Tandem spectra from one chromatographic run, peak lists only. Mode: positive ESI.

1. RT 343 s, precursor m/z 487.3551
# mz	relative abundance
487.3556	999
160.0416	197
323.1786	43
195.0606	35
161.0452	30
134.9632	19
104.9471	12
485.3341	11
468.3438	10
194.0486	10
305.1414	9
228.2034	9
467.3571	8
160.9888	8
177.0691	8

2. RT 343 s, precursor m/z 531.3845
# mz	relative abundance
531.3845	999
160.0421	175
175.0564	71
195.0632	55
363.1586	42
193.0648	38
529.3511	36
104.9478	34
134.9635	29
176.0365	26
177.0266	26
337.0938	26
329.0771	25
159.0595	24
475.2316	22
511.3950	22
250.0400	21
299.0633	21
319.0837	20
529.1870	20
512.3837	19
284.9739	19

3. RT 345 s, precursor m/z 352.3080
# mz	relative abundance
307.2471	999
104.9484	520
352.3070	337
72.0289	329
90.0445	327
308.2502	253
186.9662	167
350.2739	134
95.0389	112
81.0216	94
109.0591	89
107.0419	78
163.0018	64
79.0040	60
195.0562	56
123.0766	48
149.0978	45
121.0594	40

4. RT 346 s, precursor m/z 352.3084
# mz	relative abundance
307.2477	999
104.9490	737
90.0443	351
72.0291	312
308.2495	279
352.3080	271
186.9645	234
109.0586	154
95.0375	134
350.2701	109
81.0199	86
123.0799	66
195.0598	62
121.0591	61
79.0063	53
163.0084	48

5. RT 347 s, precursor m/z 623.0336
# mz	relative abundance
623.0306	999
540.0010	960
477.9831	401
558.0125	390
393.9602	222
475.9830	185
455.9796	181
195.0595	154
331.9381	137
415.9604	128
620.4377	124
541.0016	110
351.9449	107
413.9683	102
289.9229	77
457.9742	69
352.9252	68
559.0215	58
602.0259	56
478.9791	55
619.4391	46

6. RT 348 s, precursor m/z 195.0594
# mz	relative abundance
138.0290	999
195.0593	293
110.0287	235
123.0025	130
83.0118	63
139.0323	57

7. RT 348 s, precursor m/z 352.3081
# mz	relative abundance
307.2463	999
104.9486	710
352.3065	294
90.0438	256
72.0290	246
186.9656	186
95.0401	169
81.0201	153
308.2487	119
350.2727	91
98.9997	80
195.0596	63
137.0975	58
73.0323	57
135.0782	54
119.0427	49
123.0762	48
125.0533	44

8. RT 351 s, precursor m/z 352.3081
# mz	relative abundance
104.9488	999
307.2461	374
186.9672	278
72.0279	209
90.0449	185
95.0397	176
352.3092	149
195.0599	90
308.2491	79
163.0052	71
131.0449	65
350.2743	65
88.0289	58
161.0974	57
268.9780	57
107.0384	42

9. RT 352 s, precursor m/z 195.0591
# mz	relative abundance
138.0288	999
195.0593	289
110.0283	225
123.0023	129
83.0110	60
139.0313	57

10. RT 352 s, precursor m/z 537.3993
# mz	relative abundance
537.3997	999
195.0592	53
535.3843	52
497.2733	51
535.3391	20
363.1600	20
134.9645	13
498.2800	12
209.0544	11
167.0527	10
196.0562	10
347.0919	10
207.0314	9

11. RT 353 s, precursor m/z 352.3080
# mz	relative abundance
104.9482	999
307.2451	486
186.9663	294
352.3071	275
72.0298	249
90.0432	212
308.2533	162
350.2657	117
67.0011	89
109.0569	78
184.8625	73
163.0071	71
79.0051	65
95.0387	65
350.0571	57
122.9617	54

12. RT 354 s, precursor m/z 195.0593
# mz	relative abundance
138.0287	999
195.0593	273
110.0284	227
123.0021	132
83.0114	61
139.0317	60
108.9965	43

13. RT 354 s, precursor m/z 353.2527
# mz	relative abundance
104.9485	999
307.2470	318
186.9659	176
72.0291	161
90.0449	146
195.0578	135
95.0388	90
351.1691	84
107.9234	77
351.1274	64
308.2539	55
121.0580	54
163.0018	51
184.8584	49
123.0748	46
268.9823	46

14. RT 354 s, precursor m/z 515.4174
# mz	relative abundance
160.0419	999
161.0456	101
104.9493	84
186.9660	62
195.0602	47
177.0712	41

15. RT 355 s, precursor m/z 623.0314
# mz	relative abundance
623.0312	999
540.0015	833
477.9848	333
558.0132	317
393.9599	218
475.9901	172
455.9819	149
541.0073	133
331.9397	130
413.9674	106
415.9625	77
195.0592	66
478.9844	51
289.9266	50
291.9156	47
494.0094	43

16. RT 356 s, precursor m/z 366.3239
# mz	relative abundance
307.2459	999
308.2498	197
95.0389	179
366.3253	133
81.0197	100
120.9477	58
309.2543	48

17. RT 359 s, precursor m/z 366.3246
# mz	relative abundance
307.2465	999
308.2505	227
366.3214	155
95.0390	101
81.0210	94
98.9976	52
83.0382	45
364.2662	41

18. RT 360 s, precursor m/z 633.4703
# mz	relative abundance
633.4693	999
195.0599	248
337.2195	210
631.3923	118
631.5046	106
319.2065	85
631.4515	83
353.2532	71
338.2278	69
277.1246	68
325.1983	62
326.1982	56
379.2696	53
630.4105	45
104.9475	39
194.0846	37
337.0865	34
160.9838	33
163.0050	33
221.0867	32
384.2104	32
299.0346	31
592.9953	30
630.3384	30
383.2096	29

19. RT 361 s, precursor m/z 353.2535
# mz	relative abundance
104.9487	999
186.9650	398
307.2466	347
195.0603	201
72.0296	138
90.0439	132
95.0383	104
308.2458	104
109.0570	89
184.8663	83
196.0611	62
79.0061	60

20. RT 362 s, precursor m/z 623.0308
# mz	relative abundance
623.0316	999
540.0009	709
325.1956	369
477.9837	255
558.0114	242
475.9867	216
393.9594	146
455.9803	116
415.9602	106
195.0579	87
541.0052	82
156.9516	70
331.9379	64
351.9516	63
395.9485	55
620.4321	50
493.9975	49
411.9667	46
621.4467	42
184.8579	41
413.9638	41
621.3573	40
349.9467	39
287.9308	35

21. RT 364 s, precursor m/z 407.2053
# mz	relative abundance
325.1967	999
326.1987	283
104.9471	118
160.9837	115
195.0567	80
162.9639	72
184.8598	67
186.9653	54
126.0145	50

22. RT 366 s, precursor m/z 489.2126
# mz	relative abundance
325.1964	999
195.0592	661
326.1989	156
104.9486	150
184.8586	89
160.0418	73
160.9830	66
163.0915	52
487.3568	51
194.0540	49
457.3767	43

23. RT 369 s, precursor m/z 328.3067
# mz	relative abundance
283.2445	999
284.2491	260
328.3087	146
90.0433	113
72.0297	108
184.8594	101

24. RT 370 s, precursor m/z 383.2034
# mz	relative abundance
301.1941	999
195.0574	219
302.1971	151
184.8593	99
134.9636	86
138.0280	53

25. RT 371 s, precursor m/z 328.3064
# mz	relative abundance
283.2452	999
284.2495	196
90.0439	152
328.3060	132
72.0296	129
184.8600	57

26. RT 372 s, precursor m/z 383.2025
# mz	relative abundance
301.1945	999
195.0579	268
302.1980	155
184.8616	96
104.9477	67
134.9668	61
381.1765	60
123.0000	56
381.2609	56
97.0185	54
303.1988	53
255.0646	52

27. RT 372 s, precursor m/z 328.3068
# mz	relative abundance
283.2444	999
284.2473	210
72.0293	143
328.3076	132
90.0445	101
184.8582	60

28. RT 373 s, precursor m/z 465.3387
# mz	relative abundance
465.3383	999
301.1931	417
385.2197	274
160.0423	221
184.8595	185
104.9488	157
327.2110	151
450.3317	151
134.9637	135
422.3284	128
463.2976	107
195.0586	99
161.9898	76
463.2559	75
160.9818	74
95.9997	56
449.9995	54

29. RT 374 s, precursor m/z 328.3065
# mz	relative abundance
283.2451	999
284.2480	256
72.0285	167
328.3088	148
90.0444	148
184.8596	80

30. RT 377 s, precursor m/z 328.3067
# mz	relative abundance
283.2446	999
284.2478	200
90.0445	168
328.3059	131
72.0293	110
104.9482	75
184.8607	61

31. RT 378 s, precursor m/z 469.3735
# mz	relative abundance
160.0410	999
184.8592	173
195.0597	109
301.1897	86
122.9989	82
161.0474	79
328.2149	64
166.0562	62
109.0571	61
466.2895	57
327.2219	53
467.2177	50
132.0431	46
191.0389	44
138.0581	41

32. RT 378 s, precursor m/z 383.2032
# mz	relative abundance
301.1947	999
195.0592	298
134.9646	247
184.8607	125
302.1986	120
104.9488	113
196.0626	69
105.0263	53
381.1698	53

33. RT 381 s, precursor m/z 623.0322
# mz	relative abundance
623.0328	999
540.0028	777
477.9824	361
558.0104	266
475.9822	203
393.9600	201
184.8625	183
413.9695	162
415.9651	155
541.0083	125
331.9384	115
455.9800	84
621.4244	83
329.9480	76
351.9444	73
580.4380	67
620.4199	66
621.3718	66
293.1323	64
476.9940	62
161.0258	58
381.2802	55
602.0312	52
265.0997	48
352.9311	46
478.9802	42
137.0196	41
621.4668	38

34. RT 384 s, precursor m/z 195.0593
# mz	relative abundance
138.0289	999
195.0592	266
110.0286	249
123.0026	141
139.0316	64
83.0115	60
108.9968	43

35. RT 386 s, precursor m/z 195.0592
# mz	relative abundance
138.0286	999
195.0588	285
110.0287	239
123.0025	137
139.0314	69
83.0113	57

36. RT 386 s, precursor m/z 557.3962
# mz	relative abundance
145.0284	999
195.0592	155
146.0325	122
279.1540	62
228.9576	57
184.8595	47
277.1371	46

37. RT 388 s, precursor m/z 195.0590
# mz	relative abundance
138.0288	999
195.0591	285
110.0285	247
123.0023	126
139.0320	65
83.0112	62

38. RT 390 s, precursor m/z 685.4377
# mz	relative abundance
685.4373	999
519.2552	143
195.0611	66
683.4296	58
520.2676	49
682.4345	44
631.3885	39
184.8579	38
652.4614	32
389.1981	31
682.5146	31

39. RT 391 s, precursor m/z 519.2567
# mz	relative abundance
519.2564	999
160.0417	165
184.8586	69
161.0439	58
517.3607	57
195.0569	51
349.1913	34
160.9857	34
177.0640	33
104.9483	32
186.9663	28

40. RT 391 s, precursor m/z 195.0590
# mz	relative abundance
138.0286	999
195.0589	265
110.0285	217
123.0022	140
139.0319	61
83.0114	59

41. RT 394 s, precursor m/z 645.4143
# mz	relative abundance
645.4133	999
176.0389	19
493.3701	17
175.0064	16
642.4661	16
643.4322	15
586.4437	15
195.0569	13
587.4472	10
173.0463	9
303.0585	8
494.3734	8
337.0900	8
337.2174	7
643.3364	7
358.1887	7
104.9482	7
148.0436	7
351.1945	6

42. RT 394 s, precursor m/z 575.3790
# mz	relative abundance
493.3705	999
494.3740	380
515.3521	300
145.0284	131
281.1720	130
195.0557	109
110.0165	92
279.1558	89
516.3563	86
147.0821	84
573.4154	82
131.0106	71
495.3753	61
282.1737	56
329.2334	48
104.9497	46
573.3007	45
575.3742	43
147.0441	42

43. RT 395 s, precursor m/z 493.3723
# mz	relative abundance
493.3725	999
160.0442	101
329.2276	87
195.0581	37
451.3714	24
104.9473	22
491.3694	21
491.3214	20

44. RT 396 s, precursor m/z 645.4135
# mz	relative abundance
645.4137	999
643.4855	9
195.0589	8
642.4432	8
507.3624	8
643.4308	5

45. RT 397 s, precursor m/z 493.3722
# mz	relative abundance
493.3715	999
184.8603	100
195.0566	85
491.3118	50
188.0401	48
478.3639	46
172.0471	40
491.2541	40
245.0117	34
160.0409	33
329.2354	31
189.0223	29

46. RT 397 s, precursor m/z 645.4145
# mz	relative abundance
645.4157	999
643.4589	54
195.0630	44
176.0411	31
337.0936	26
591.3880	26
237.0883	24
493.3655	23
642.4794	23
642.4395	22
643.2906	19

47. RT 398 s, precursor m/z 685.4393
# mz	relative abundance
685.4401	999
519.2631	39
184.8593	26
683.4326	18
346.7799	16
547.4101	16
493.3783	16

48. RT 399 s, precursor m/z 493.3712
# mz	relative abundance
493.3729	999
184.8589	86
195.0600	64
413.2603	51
182.8682	36
441.2137	32
491.2758	31
361.1781	28

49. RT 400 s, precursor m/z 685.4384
# mz	relative abundance
685.4390	999
519.2568	55
341.1921	42
683.4255	21
520.2632	18
607.4060	16
184.8596	15
365.1298	15
267.1531	15
277.1384	15
323.1276	15
253.1196	14
521.2564	13
493.3728	13

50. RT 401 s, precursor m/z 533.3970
# mz	relative abundance
145.0279	999
174.0244	165
495.2953	160
195.0556	124
146.0308	99
162.0236	98
184.8611	68
282.2554	64
104.9477	59
531.3154	45

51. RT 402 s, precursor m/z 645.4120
# mz	relative abundance
645.4142	999
642.4626	50
643.5048	49
643.4579	47
195.0554	45
642.4012	30
104.9473	29
173.0476	27
153.0174	27
588.4195	26

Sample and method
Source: Pseudomonas fluorescens
Mass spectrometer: impact HD
Study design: Bacterial strains (Paenibacillus peoriae, Pseudomonas fluorescens and an unknown Paenibacillus) were grown on ground coffee and sampled over a time course of 0 to 7 days. Coffee without inoculum serves as a matrix control.
Material: ground coffee culture extract
Extract: 50% methanol in water
Time: day 2
Dataset: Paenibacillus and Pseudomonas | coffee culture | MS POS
